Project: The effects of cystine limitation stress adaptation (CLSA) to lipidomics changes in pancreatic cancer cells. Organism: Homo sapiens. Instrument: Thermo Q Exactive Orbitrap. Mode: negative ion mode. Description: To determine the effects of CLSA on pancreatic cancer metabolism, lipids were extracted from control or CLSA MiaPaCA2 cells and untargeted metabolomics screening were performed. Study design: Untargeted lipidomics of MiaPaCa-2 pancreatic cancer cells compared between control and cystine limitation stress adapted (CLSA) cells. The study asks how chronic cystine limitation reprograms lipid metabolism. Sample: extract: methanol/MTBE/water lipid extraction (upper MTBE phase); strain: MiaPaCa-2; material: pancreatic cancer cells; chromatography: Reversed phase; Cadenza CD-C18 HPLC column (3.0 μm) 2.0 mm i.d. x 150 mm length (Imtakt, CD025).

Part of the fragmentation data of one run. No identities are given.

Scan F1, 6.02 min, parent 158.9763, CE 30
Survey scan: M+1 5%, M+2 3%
                   mz RelativeIntensity [%]
===========================================
             130.9846                    14
             116.9295                     2
             116.9220                     4
             115.9218                   100
             115.0775                     7
             102.9898                     3
             101.0254                     9
              97.0669                    31
              57.0344                    13

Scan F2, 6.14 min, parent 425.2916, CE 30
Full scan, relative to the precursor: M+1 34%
                   mz RelativeIntensity [%]
===========================================
             330.1088                    16
             310.7500                    15
             177.8638                    15
             112.9866                    20
              79.9925                    16
              79.0161                    16
              61.9882                   100
              54.0654                    17
              53.0164                    14
              52.9355                    14

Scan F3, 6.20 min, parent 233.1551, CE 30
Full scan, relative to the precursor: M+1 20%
                   mz RelativeIntensity [%]
===========================================
             233.1550                   100
             186.9476                     1
             164.9577                     1
             112.9866                     1
              96.9706                     3
              83.0507                     2

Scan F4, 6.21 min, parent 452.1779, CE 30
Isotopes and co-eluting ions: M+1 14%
                   mz RelativeIntensity [%]
===========================================
             380.4593                     4
             346.8788                     4
             344.3284                     4
             339.1054                     4
             264.7924                     4
             148.0022                     3
             112.9867                     7
              73.1010                     3
              69.0660                    34
              67.0173                     4
              61.9882                   100
              60.0485                     4
              59.9944                     4
              56.0118                     3

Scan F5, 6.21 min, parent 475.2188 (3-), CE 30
                   mz RelativeIntensity [%]
===========================================
            1186.0374                    63
             993.7318                    79
             785.3821                    63
             766.2594                    59
             658.3757                    71
             649.4045                    60
             645.7552                    63
             616.9579                    76
             603.8408                    61
             539.1279                    72
             446.5546                    62
             381.8198                    68
             333.2361                    61
             112.9865                   100

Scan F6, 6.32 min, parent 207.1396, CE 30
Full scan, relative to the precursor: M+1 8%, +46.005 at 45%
                   mz RelativeIntensity [%]
===========================================
             207.1396                   100
             186.9996                     3
             166.9934                     1
             163.0049                     6
             162.9838                    43
             160.9484                     4
             160.9415                     1
             123.9475                     2
             118.9940                    14
             103.9214                     1
              92.9965                     2
              78.9594                     1
              69.0882                     7
              61.9882                     4

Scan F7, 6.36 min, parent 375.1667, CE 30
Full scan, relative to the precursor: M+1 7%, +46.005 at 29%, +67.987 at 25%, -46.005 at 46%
                   mz RelativeIntensity [%]
===========================================
             304.1586                    19
             210.0388                    24
             115.1544                    17
             108.0372                    20
              99.0461                    36
              96.0791                    23
              87.0094                   100
              61.9882                    71
              54.0039                    18

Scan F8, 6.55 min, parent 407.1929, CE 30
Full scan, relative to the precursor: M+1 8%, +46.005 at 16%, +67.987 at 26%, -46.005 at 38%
                   mz RelativeIntensity [%]
===========================================
             328.9297                     9
             269.2282                     9
             255.2327                    51
             157.8306                     9
             113.0618                    10
             112.9869                     8
              95.0513                     9
              73.0456                     8
              69.0335                     9
              61.9882                   100
              57.0344                    13

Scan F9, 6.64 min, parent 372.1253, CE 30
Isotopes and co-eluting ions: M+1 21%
                   mz RelativeIntensity [%]
===========================================
             327.1272                    51
             315.1271                     4
             307.0493                     2
             297.1154                     2
             280.7799                     2
             248.9949                     3
             144.9241                    17
             131.9165                     2
             116.9296                    40
             115.9218                   100
             112.9867                     3
              99.9268                    68
              87.0094                     4
              61.9882                     3

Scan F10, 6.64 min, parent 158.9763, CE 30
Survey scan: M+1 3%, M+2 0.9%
                   mz RelativeIntensity [%]
===========================================
             130.9846                     8
             116.9295                     3
             116.9219                     5
             115.9218                   100
             115.0775                     4
             101.0254                     5
              97.0669                    19
              57.0344                     8

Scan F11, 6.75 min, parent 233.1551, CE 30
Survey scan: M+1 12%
                   mz RelativeIntensity [%]
===========================================
             233.1550                   100
             164.9578                     1
             100.9270                     1
              96.9707                     3
              83.0507                     2

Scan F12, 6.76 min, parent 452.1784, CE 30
                   mz RelativeIntensity [%]
===========================================
             391.9806                     4
             351.8303                     3
             331.1337                     3
             174.0549                     3
             139.8824                     3
             114.0205                     3
             112.9866                    12
              61.9882                   100
              56.9725                     3
              50.0646                     3

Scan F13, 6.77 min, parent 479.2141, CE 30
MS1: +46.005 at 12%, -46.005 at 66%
                   mz RelativeIntensity [%]
===========================================
             394.4475                     9
             128.0499                     9
              87.0093                    13
              69.9144                     8
              69.0492                   100
              63.0399                     8
              62.9301                     7
              61.9882                    83
              57.0188                    10

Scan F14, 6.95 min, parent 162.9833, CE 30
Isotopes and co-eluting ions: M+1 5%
                   mz RelativeIntensity [%]
===========================================
             162.9833                     5
             121.0419                     5
             119.0512                     8
             118.9936                   100
             118.9251                     4
              61.9883                     4

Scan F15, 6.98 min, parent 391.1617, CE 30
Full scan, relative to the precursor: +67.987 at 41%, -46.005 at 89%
                   mz RelativeIntensity [%]
===========================================
             286.9933                    36
             266.9868                    37
             222.0005                    22
             115.1365                    23
              99.0463                    24
              95.0512                    31
              87.0095                    87
              85.9653                    21
              84.9097                    19
              61.9882                   100

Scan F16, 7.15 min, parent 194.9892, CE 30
                   mz RelativeIntensity [%]
===========================================
             130.9935                   100
              96.9706                     2
              92.9298                    15

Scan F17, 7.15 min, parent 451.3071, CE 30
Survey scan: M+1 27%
                   mz RelativeIntensity [%]
===========================================
             451.3064                    11
             344.1400                     8
             300.1358                     8
             245.0045                     9
             196.8489                     7
             134.0513                     7
             120.1213                     7
              67.9406                     7
              61.9882                   100
              61.9575                     8

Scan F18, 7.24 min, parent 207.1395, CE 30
                   mz RelativeIntensity [%]
===========================================
             207.1395                   100
             186.9998                     4
             163.0046                     7
             162.9837                    51
             160.9475                     3
             146.9885                     1
             139.0021                     2
             118.9941                    12
             103.9212                     5
              92.9965                     1
              61.9882                     6

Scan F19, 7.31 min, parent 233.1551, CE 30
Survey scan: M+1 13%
                   mz RelativeIntensity [%]
===========================================
             233.1550                   100
             186.9471                     1
             164.9578                     1
             116.9219                     1
             112.9866                     1
              96.9706                     3
              83.0507                     1

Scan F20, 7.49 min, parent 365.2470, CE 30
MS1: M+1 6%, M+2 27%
                   mz RelativeIntensity [%]
===========================================
             260.8695                    16
             231.7591                    15
             221.0030                    15
             192.7759                    17
             183.8087                    16
             179.8773                    18
              87.0095                    17
              61.9882                   100

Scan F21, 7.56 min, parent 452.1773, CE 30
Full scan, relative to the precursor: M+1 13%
                   mz RelativeIntensity [%]
===========================================
             216.0201                     4
             127.9488                     3
             124.0406                     4
             112.9866                    17
             100.0604                     4
              66.9678                     4
              65.8832                     3
              61.9882                   100
              56.0145                     4

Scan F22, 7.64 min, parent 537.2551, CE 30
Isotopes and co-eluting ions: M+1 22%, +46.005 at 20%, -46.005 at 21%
                   mz RelativeIntensity [%]
===========================================
             497.1180                    12
             442.1520                    11
             431.3526                    12
             414.9200                    11
             344.3527                    12
             342.6769                    12
             324.9031                    13
             295.9385                    10
             208.9862                    10
             103.9336                    10
              68.9300                    23
              68.9280                   100
              66.0987                    12

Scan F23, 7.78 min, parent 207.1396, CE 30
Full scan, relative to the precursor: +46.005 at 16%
                   mz RelativeIntensity [%]
===========================================
             207.1396                   100
             186.9995                     3
             166.9937                     3
             163.9877                     1
             163.0049                     8
             162.9839                    39
             160.9484                     3
             143.0134                     1
             139.0021                     4
             118.9940                     8
             103.9213                     5
              92.9967                     1
              87.9259                     1
              61.9883                     4

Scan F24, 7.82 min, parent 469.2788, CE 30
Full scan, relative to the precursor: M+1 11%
                   mz RelativeIntensity [%]
===========================================
             454.3093                     9
             305.0015                    12
             284.9974                    16
             212.8892                     8
             167.7964                     7
             131.9031                     9
             112.9867                    53
             108.9654                     7
              68.8829                    17
              68.8814                   100
              61.9882                    59

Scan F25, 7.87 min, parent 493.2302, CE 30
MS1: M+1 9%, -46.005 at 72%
                   mz RelativeIntensity [%]
===========================================
             446.0140                    11
             381.0298                    11
             378.3551                    11
             365.2823                    11
             283.0332                    15
             238.9141                    11
             180.8180                    12
             116.0796                    11
             112.9865                    11
              87.9612                     9
              87.0093                    23
              69.0656                   100
              61.9882                    91

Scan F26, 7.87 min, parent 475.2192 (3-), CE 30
                   mz RelativeIntensity [%]
===========================================
            1084.9460                   100
             942.3834                    95
             782.9987                    78
             647.9712                    84
             593.0507                    84
             551.3450                    86
             494.5932                    93
             457.4878                    95
             202.3004                    85
             148.2950                    82
             115.5557                    86
             110.3565                    75

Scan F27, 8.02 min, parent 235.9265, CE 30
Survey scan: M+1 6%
                   mz RelativeIntensity [%]
===========================================
             229.0699                     7
             168.0287                     7
             146.9395                    48
             123.9473                    31
             103.9213                   100
              87.9260                     9
              87.0094                    26
              69.0916                    52
              61.9882                     7
              51.0526                     6

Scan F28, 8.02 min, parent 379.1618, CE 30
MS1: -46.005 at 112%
                   mz RelativeIntensity [%]
===========================================
             208.0919                     9
             197.9869                    14
             174.9569                   100
             147.0481                     9
             144.9254                     9
             144.0974                     9
             122.0364                    10
             118.9595                    13
              97.0668                    11
              69.9673                     9
              69.0244                    76
              67.0579                     9
              61.9883                    52
              57.0344                    15

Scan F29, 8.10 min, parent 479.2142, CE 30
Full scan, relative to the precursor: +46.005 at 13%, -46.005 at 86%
                   mz RelativeIntensity [%]
===========================================
             447.2384                    16
             319.2285                    13
             316.0689                    13
             197.9207                    12
              87.0095                    16
              63.9441                    12
              61.9883                   100

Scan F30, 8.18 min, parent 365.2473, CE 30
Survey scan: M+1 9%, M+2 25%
                   mz RelativeIntensity [%]
===========================================
             329.1611                    15
             320.1560                    13
             318.0828                    14
             258.0481                    15
             221.0036                    14
             205.9194                    13
             193.8072                    13
             160.8790                    13
             145.9153                    12
             135.0222                    15
              72.9984                    14
              61.9883                   100
              59.0136                    19
              51.9686                    13

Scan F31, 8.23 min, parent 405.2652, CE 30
                   mz RelativeIntensity [%]
===========================================
             405.2651                   100
             374.2902                     1
             281.0021                     1
             260.9948                     3
             113.0002                     1
             112.9868                     1
              87.0093                     2
              61.9882                     2
              59.0136                     2

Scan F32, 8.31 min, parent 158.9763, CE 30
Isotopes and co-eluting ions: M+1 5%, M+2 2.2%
                   mz RelativeIntensity [%]
===========================================
             130.9846                     5
             116.9295                     3
             116.9219                     5
             115.9218                   100
             115.0776                     2
             101.0254                     4
              97.0669                    13
              57.0344                     5

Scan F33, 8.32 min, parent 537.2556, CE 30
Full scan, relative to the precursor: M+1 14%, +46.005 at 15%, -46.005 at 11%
                   mz RelativeIntensity [%]
===========================================
             419.2484                    11
             313.9813                     8
             310.9945                     8
             291.0330                     8
             219.0353                     9
             218.8669                     8
             173.8873                     8
             111.9883                     7
              98.0168                     9
              91.8841                     8
              68.9297                   100
              53.9587                     9

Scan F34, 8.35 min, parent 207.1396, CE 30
                   mz RelativeIntensity [%]
===========================================
             207.1396                   100
             187.0000                     5
             166.9935                     3
             163.0776                     1
             163.0048                     6
             162.9838                    40
             160.9484                     2
             146.9886                     1
             142.9937                     1
             123.9475                     1
             118.9941                     8
             103.9213                     3
              75.0034                     1
              61.9882                     2

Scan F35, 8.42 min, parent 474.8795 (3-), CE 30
                   mz RelativeIntensity [%]
===========================================
            1285.0247                    91
            1163.3221                   100
             963.2250                   100
             946.2920                    98
             675.6229                    77
             537.4793                    84
             291.6968                    81
             284.2991                    83
             247.0763                    70
             217.9387                    80
             186.2074                    81
             176.2314                    79
             168.0470                    82
             130.4270                    81

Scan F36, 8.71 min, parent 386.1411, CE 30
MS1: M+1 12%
                   mz RelativeIntensity [%]
===========================================
             341.1426                    28
             272.8560                    12
             253.8601                    15
             239.8746                    14
             235.1414                    15
             161.9241                    13
             116.9296                    19
             115.9217                   100
             112.9866                    49
              99.9269                    72
              94.9075                    13
              87.0092                    16
              84.0579                    13
              61.9882                    21

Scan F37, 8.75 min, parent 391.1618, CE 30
                   mz RelativeIntensity [%]
===========================================
             344.3428                     8
             300.8335                     8
             286.9921                    13
             283.2643                   100
             266.9865                    31
             113.0619                    10
             112.9864                    10
              99.0465                    10
              97.0668                    12
              96.9611                     8
              87.0094                    29
              61.9883                    56

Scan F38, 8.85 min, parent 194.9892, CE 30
                   mz RelativeIntensity [%]
===========================================
             194.9898                     3
             130.9935                   100
              96.9707                     3
              92.9298                    13

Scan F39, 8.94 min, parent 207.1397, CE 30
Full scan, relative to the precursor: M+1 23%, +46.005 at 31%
                   mz RelativeIntensity [%]
===========================================
             207.1396                   100
             186.9997                     4
             166.9934                     2
             163.9873                     1
             163.0047                     7
             162.9838                    46
             160.9411                     1
             140.0130                     1
             139.0025                     3
             123.9474                     2
             118.9941                    11
             103.9213                     5
              78.9594                     1
              61.9882                     5

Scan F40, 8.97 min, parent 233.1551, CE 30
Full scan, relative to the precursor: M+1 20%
                   mz RelativeIntensity [%]
===========================================
             233.1550                   100
             186.9474                     1
             164.9578                     1
             112.9866                     1
              96.9706                     2
              83.0507                     2

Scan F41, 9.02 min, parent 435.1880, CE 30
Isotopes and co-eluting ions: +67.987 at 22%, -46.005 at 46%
                   mz RelativeIntensity [%]
===========================================
             408.3166                    10
             388.3251                     9
             226.1742                     9
             188.0330                    10
             158.9764                     8
             115.0170                    12
             112.9866                    11
              99.0464                    11
              95.0511                    12
              87.0095                    23
              61.9882                   100
              60.9565                    10

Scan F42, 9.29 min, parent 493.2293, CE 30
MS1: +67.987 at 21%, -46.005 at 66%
                   mz RelativeIntensity [%]
===========================================
             487.2857                    11
             455.6585                    10
             435.1277                    10
             338.0355                    10
             274.7275                    11
             254.7338                     9
             224.0701                   100
             159.0671                    13
             113.9494                    10
              87.0095                    14
              78.9594                    54
              76.8937                     9
              69.0164                    83
              61.9882                    78

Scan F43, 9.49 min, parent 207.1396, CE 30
                   mz RelativeIntensity [%]
===========================================
             207.1396                   100
             187.0000                     2
             163.0046                     6
             162.9837                    51
             160.9485                     2
             143.0134                     1
             139.0021                     2
             123.9475                     2
             118.9941                    11
             103.9213                     4
              92.9967                     2
              61.9882                     1

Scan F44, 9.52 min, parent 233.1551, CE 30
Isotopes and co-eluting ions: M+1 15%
                   mz RelativeIntensity [%]
===========================================
             233.1550                   100
             186.9476                     1
             164.9577                     1
              96.9706                     3
              83.0507                     2

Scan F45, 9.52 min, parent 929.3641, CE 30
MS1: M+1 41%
                   mz RelativeIntensity [%]
===========================================
             929.3615                    15
             901.3647                    28
             729.8290                    16
             712.3118                    14
             651.4910                    15
             571.1678                    32
             546.5589                    15
             516.5870                    14
             240.7863                    16
             181.9598                    15
             168.1192                    14
              85.0190                    14
              82.9216                    14
              78.9594                   100

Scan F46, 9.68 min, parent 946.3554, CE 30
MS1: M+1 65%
                   mz RelativeIntensity [%]
===========================================
             927.9547                   100
             666.8380                   100
             598.8409                    88
             359.6752                    86
             277.2178                    82
             236.9364                    94
             230.0493                    85
             214.8532                    74
             212.1393                    98
             176.9177                    88
             174.0102                    83
             113.0253                    86
             107.1095                    95

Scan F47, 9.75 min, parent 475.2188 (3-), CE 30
                   mz RelativeIntensity [%]
===========================================
             995.8012                    20
             922.2139                    19
             825.4078                    21
             502.5040                    20
             423.5310                    18
             411.6931                    19
             364.5020                    20
             347.7956                    18
             250.6176                    18
             245.0076                    19
             195.9232                    17
             143.1529                    18
             128.5325                    20
             112.9866                   100

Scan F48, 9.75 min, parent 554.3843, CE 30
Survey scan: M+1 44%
                   mz RelativeIntensity [%]
===========================================
             494.3611                   100
             234.9516                    10
             225.8844                     9
             225.2738                    12
              72.9649                    10
              68.8991                    93
              61.9883                    24
              58.9169                     9

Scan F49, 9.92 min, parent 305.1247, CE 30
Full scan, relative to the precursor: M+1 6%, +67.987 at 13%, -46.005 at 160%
                   mz RelativeIntensity [%]
===========================================
             264.9903                    20
             259.1555                    18
             244.9844                    16
             232.1486                    15
             224.1729                    13
             201.0777                    24
             201.0156                    21
             181.0089                    31
             174.9567                    51
             113.0620                    17
             112.9868                    16
              97.0669                    16
              87.0094                   100
              61.9882                    68

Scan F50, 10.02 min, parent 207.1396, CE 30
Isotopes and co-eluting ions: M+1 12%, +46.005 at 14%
                   mz RelativeIntensity [%]
===========================================
             207.1396                   100
             186.9995                     1
             166.9933                     1
             163.0047                     6
             162.9838                    46
             160.9486                     2
             139.0022                     4
             118.9939                    12
             103.9213                     3
              92.9967                     2
              87.9261                     1
              61.9882                     2

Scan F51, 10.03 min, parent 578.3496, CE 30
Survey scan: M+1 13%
                   mz RelativeIntensity [%]
===========================================
             436.4446                     3
             359.6807                     4
             318.6960                     4
             271.0494                     3
             260.2049                     3
             244.7550                     3
             163.0351                     3
             110.8685                     3
              99.0459                     4
              75.0942                     4
              68.8926                    35
              68.8906                     7
              61.9882                   100
              57.9889                     4

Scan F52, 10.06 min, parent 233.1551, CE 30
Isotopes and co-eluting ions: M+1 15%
                   mz RelativeIntensity [%]
===========================================
             233.1550                   100
             186.9472                     1
             164.9577                     1
              96.9706                     2
              83.0507                     2

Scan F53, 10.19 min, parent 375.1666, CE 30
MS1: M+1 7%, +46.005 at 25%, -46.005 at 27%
                   mz RelativeIntensity [%]
===========================================
             290.1869                    43
             279.8211                    43
             263.1680                    45
             244.7974                    44
             112.9868                    87
              97.1362                    44
              97.0669                    49
              97.0304                    55
              90.9587                    44
              87.0092                   100
              61.9882                    68
              57.9492                    44
              57.0343                    54
              51.9174                    47

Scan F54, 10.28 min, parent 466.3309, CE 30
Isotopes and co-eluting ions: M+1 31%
                   mz RelativeIntensity [%]
===========================================
             466.3307                   100
             406.2829                     1
             405.2781                    11
             403.9128                     1
             355.2489                     1
             299.8398                     1
             272.3075                     1
             140.0128                    16
             102.9632                     1
              78.9593                     8
              69.0931                     2
              69.0910                     4
              61.9882                    10
              52.9693                     1

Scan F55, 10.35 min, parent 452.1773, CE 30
                   mz RelativeIntensity [%]
===========================================
             186.0838                     4
             114.8830                     5
             112.9867                     6
             107.1332                     5
              61.9882                   100

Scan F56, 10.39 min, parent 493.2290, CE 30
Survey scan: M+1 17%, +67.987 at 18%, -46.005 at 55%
                   mz RelativeIntensity [%]
===========================================
             484.4796                     9
             449.7017                    10
             367.7212                    10
             338.9559                    10
             326.0182                     9
             290.7481                     8
             264.2108                    10
             184.1938                    10
             125.1381                     8
             113.9613                     9
              87.0094                    15
              75.8790                     8
              69.0164                   100
              61.9882                    34

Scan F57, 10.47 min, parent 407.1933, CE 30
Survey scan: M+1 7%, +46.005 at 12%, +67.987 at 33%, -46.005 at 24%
                   mz RelativeIntensity [%]
===========================================
             391.6795                     8
             322.7367                     8
             298.2233                     9
             153.9048                     9
             128.0889                     8
              87.0094                    19
              61.9882                   100

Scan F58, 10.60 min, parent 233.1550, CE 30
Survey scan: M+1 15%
                   mz RelativeIntensity [%]
===========================================
             233.1550                   100
             164.9579                     1
              96.9706                     3
              83.0507                     2

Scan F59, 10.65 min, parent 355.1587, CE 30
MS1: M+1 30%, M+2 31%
                   mz RelativeIntensity [%]
===========================================
             355.1584                    78
             343.1593                    11
             311.1688                     6
             297.2431                     3
             231.0056                     9
             210.9992                     6
             117.9297                     2
             116.9296                   100
             115.9218                    34
              99.9268                    46
              97.0668                     3
              87.0094                     3
              61.9882                    10
              59.0136                     2

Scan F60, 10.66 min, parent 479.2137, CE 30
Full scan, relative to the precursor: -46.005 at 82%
                   mz RelativeIntensity [%]
===========================================
             462.1199                    15
             395.1372                    16
             329.3372                    14
             137.0086                    16
              99.0948                    14
              87.0095                    16
              73.0992                    13
              72.0970                    20
              61.9882                   100
              60.9226                    14

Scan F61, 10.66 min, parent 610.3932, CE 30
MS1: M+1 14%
                   mz RelativeIntensity [%]
===========================================
             531.2778                     9
             508.7104                     9
             488.0528                     9
             440.6536                     9
             355.1588                    47
             323.2758                     8
             267.3301                     8
             195.0042                     8
             143.9899                     8
             116.9295                    16
             116.1501                     9
              86.9460                     9
              68.9333                    96
              61.9882                   100

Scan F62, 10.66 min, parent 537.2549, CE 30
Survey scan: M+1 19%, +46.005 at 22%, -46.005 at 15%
                   mz RelativeIntensity [%]
===========================================
             381.6902                    11
             353.7332                    12
             343.9038                    11
             261.7791                    11
             111.1414                    10
              96.0984                    10
              74.8907                    10
              68.9306                   100
              68.9286                    24
              61.9882                    42

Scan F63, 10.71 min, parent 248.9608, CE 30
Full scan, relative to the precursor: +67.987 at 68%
                   mz RelativeIntensity [%]
===========================================
             228.9900                     2
             180.9230                     3
             154.9747                     3
             115.9218                     3
             112.9867                   100
              99.9268                     3
              96.9706                     2
              61.9882                     5

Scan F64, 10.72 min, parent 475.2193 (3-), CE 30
                   mz RelativeIntensity [%]
===========================================
            1300.1853                   100
             900.7837                    91
             794.4586                    92
             661.6545                    88
             629.7071                    88
             525.5417                    90
             276.3823                    86
             225.0966                    88
             173.0465                    99
             161.3875                    89
             150.0914                    86
             125.7253                    92
             113.0621                    94
              99.0464                    98

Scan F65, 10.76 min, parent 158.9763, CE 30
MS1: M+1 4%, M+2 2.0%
                   mz RelativeIntensity [%]
===========================================
             130.9846                     5
             116.9295                     2
             116.9219                     4
             115.9217                   100
             115.0775                     3
             101.0254                     2
              97.0669                     9
              97.0305                     2
              57.0344                     3

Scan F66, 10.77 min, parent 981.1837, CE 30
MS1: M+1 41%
                   mz RelativeIntensity [%]
===========================================
             870.1816                    98
             716.8705                    93
             615.0021                    91
             488.1100                    94
             440.1178                    89
             288.2835                   100
             278.8115                    80
             253.2447                    88
             177.0173                    78
             151.1974                    77
             149.9471                    78
             102.9481                    88

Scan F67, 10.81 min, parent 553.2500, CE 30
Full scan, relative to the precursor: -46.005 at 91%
                   mz RelativeIntensity [%]
===========================================
             389.9872                    59
             389.7558                    64
             380.0184                    59
             354.9197                    64
             354.3136                    59
             313.3163                    62
             299.7688                    65
             269.0965                    50
             250.9507                    56
             229.1702                    58
             188.2204                    66
             155.8927                    70
              61.9882                   100

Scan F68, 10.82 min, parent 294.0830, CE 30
                   mz RelativeIntensity [%]
===========================================
             250.1896                     6
             249.1863                     8
             236.1056                     7
             230.9866                    35
             227.0927                     5
             221.1544                     7
             211.0194                     5
             193.1601                    30
             191.0441                     5
             179.1396                     5
             158.9798                    34
             130.9844                     5
              87.0094                     6
              61.9882                   100

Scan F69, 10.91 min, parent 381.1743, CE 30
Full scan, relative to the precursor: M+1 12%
                   mz RelativeIntensity [%]
===========================================
             381.1742                    86
             369.1758                     6
             230.9094                     4
             123.1323                     4
             116.9296                   100
             115.9218                    40
              99.9269                    72
              81.9082                     4
              61.9882                    26

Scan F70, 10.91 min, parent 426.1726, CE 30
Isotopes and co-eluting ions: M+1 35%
                   mz RelativeIntensity [%]
===========================================
             381.1752                    29
             180.1944                     7
             156.8964                     8
             142.9085                     8
             137.8497                     7
             130.9600                     7
             116.9297                    16
             115.9217                    86
             112.9868                     9
             103.9210                     7
              99.9269                    44
              71.8976                     9
              61.9882                   100
              57.0476                     8

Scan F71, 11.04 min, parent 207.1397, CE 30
                   mz RelativeIntensity [%]
===========================================
             207.1396                   100
             195.1003                     1
             186.9997                     3
             166.9931                     1
             163.9874                     1
             163.0048                     6
             162.9838                    36
             160.9484                     1
             139.0022                     5
             123.0071                     1
             118.9940                    11
             103.9213                     2
              92.9966                     1
              61.9882                     3

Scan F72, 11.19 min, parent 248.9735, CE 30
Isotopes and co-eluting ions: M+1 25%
                   mz RelativeIntensity [%]
===========================================
             248.9734                   100
             154.9747                     1
             112.9867                    20

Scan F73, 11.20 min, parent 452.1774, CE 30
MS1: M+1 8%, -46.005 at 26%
                   mz RelativeIntensity [%]
===========================================
             345.8137                     5
             297.0209                     5
             289.0324                     5
             278.0134                     5
             246.2003                     5
             195.7907                     4
             112.9867                    18
              61.9882                   100

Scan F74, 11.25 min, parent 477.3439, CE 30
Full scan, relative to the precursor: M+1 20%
                   mz RelativeIntensity [%]
===========================================
             226.2708                    42
             142.8680                    45
             112.9867                    95
              93.8975                    39
              87.0094                    67
              61.9883                   100
              51.9323                    36
              51.0505                    39

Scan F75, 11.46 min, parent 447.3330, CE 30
                   mz RelativeIntensity [%]
===========================================
             265.8125                    18
             112.9865                    30
              99.0462                    17
              97.0668                    25
              87.0094                   100
              80.0668                    16
              61.9882                    79

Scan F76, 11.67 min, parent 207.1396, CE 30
                   mz RelativeIntensity [%]
===========================================
             207.1396                   100
             186.9998                     3
             181.0101                     2
             166.9933                     3
             163.9873                     1
             163.0047                     6
             162.9837                    38
             160.9486                     1
             146.9887                     1
             139.0021                     4
             118.9940                     9
             103.9213                     4
              92.9965                     1
              61.9882                     1

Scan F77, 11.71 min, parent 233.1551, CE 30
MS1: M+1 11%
                   mz RelativeIntensity [%]
===========================================
             233.1550                   100
             164.9578                     1
             100.9268                     1
              96.9706                     3
              83.0507                     2

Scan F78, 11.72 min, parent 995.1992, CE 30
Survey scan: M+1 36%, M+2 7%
                   mz RelativeIntensity [%]
===========================================
             671.9302                    94
             658.2078                    89
             555.6317                   100
             263.0876                    82
             192.9921                    73
             187.1770                    82
             151.1877                    78
              97.0193                    70
              82.9867                    85

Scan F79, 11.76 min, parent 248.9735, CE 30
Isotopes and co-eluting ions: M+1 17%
                   mz RelativeIntensity [%]
===========================================
             248.9734                   100
             180.9229                     1
             154.9748                     1
             112.9867                    21

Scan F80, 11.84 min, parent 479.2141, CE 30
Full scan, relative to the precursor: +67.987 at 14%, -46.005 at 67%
                   mz RelativeIntensity [%]
===========================================
             309.8317                    11
             196.0383                    52
             138.0287                    11
              99.0463                    14
              87.0094                    19
              69.0511                   100
              61.9882                    82
              56.9712                    12

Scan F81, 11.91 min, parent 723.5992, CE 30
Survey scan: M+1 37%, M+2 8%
                   mz RelativeIntensity [%]
===========================================
             284.2682                     7
             283.2644                   100
              69.7341                     2

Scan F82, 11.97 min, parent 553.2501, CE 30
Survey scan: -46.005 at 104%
                   mz RelativeIntensity [%]
===========================================
             500.8731                    64
             490.4579                    65
             480.4372                    67
             325.1014                    61
             237.1865                    72
             202.9809                    65
              71.9789                    60
              61.9883                    71
              57.0344                   100
              55.0476                    54
              53.9527                    50

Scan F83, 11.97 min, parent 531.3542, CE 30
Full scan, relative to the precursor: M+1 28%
                   mz RelativeIntensity [%]
===========================================
             314.0385                    14
             210.7768                    14
             183.1685                    13
             175.8961                    14
             173.0462                    27
             144.8172                    12
             132.9129                    15
             112.9867                    15
              91.0282                    12
              87.0094                    71
              84.0539                    13
              68.9650                    63
              68.9629                   100
              61.9882                    24

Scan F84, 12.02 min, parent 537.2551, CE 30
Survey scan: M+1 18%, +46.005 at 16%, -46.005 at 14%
                   mz RelativeIntensity [%]
===========================================
             412.8685                    13
             412.1908                    13
             310.1481                    11
             306.1457                    11
             208.7617                    12
              87.0093                    18
              69.0682                   100
              61.9882                    12
              60.0064                     9
              51.0503                    13

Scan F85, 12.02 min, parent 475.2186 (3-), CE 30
                   mz RelativeIntensity [%]
===========================================
            1312.4104                    71
            1248.0372                    67
            1200.2288                    69
            1174.8801                    65
            1136.2404                    70
            1133.4296                    71
            1003.6646                    72
             389.8677                    63
             254.9268                    61
             212.7119                    65
             143.0725                    75
             113.0619                    62
             112.9870                    79
              99.0462                   100

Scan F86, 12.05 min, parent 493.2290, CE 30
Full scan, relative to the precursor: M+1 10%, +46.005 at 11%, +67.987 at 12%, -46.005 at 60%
                   mz RelativeIntensity [%]
===========================================
             347.9991                    28
             145.0517                    42
             126.8363                    23
             113.0621                    30
             109.9262                    27
              87.0094                    59
              82.9196                    25
              72.9504                    22
              67.0513                    23
              67.0240                    25
              62.0803                    31
              61.9882                   100

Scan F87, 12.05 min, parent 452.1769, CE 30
                   mz RelativeIntensity [%]
===========================================
             410.2690                     4
             147.0082                     3
             112.9866                    20
              83.0453                     3
              78.8832                     3
              61.9882                   100

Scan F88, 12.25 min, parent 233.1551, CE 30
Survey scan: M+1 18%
                   mz RelativeIntensity [%]
===========================================
             233.1550                   100
             116.9219                     1
             115.9217                     1
             100.9270                     1
              96.9707                     2
              83.0507                     2

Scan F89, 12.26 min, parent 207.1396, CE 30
                   mz RelativeIntensity [%]
===========================================
             207.1396                   100
             186.9999                     4
             181.0095                     1
             166.9933                     2
             163.0775                     1
             163.0045                     4
             162.9837                    39
             146.9885                     1
             143.0132                     1
             139.0022                     5
             123.9474                     1
             118.9939                     7
             103.9212                     1
              61.9882                     3

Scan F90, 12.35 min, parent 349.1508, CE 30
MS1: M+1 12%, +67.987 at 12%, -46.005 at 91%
                   mz RelativeIntensity [%]
===========================================
             318.8050                    13
             242.2021                    10
             222.0821                    11
             208.9659                    12
             145.0511                    41
             129.9768                    11
             112.9867                    41
              89.0077                     9
              87.0094                    52
              61.9882                   100

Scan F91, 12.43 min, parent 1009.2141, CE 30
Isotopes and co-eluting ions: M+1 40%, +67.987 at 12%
                   mz RelativeIntensity [%]
===========================================
             767.3384                    87
             716.6778                    81
             657.2817                    90
             608.2631                    84
             494.9298                    91
             468.6963                    81
             453.3176                    85
             227.8466                   100
             217.8262                    80
             112.9867                    95
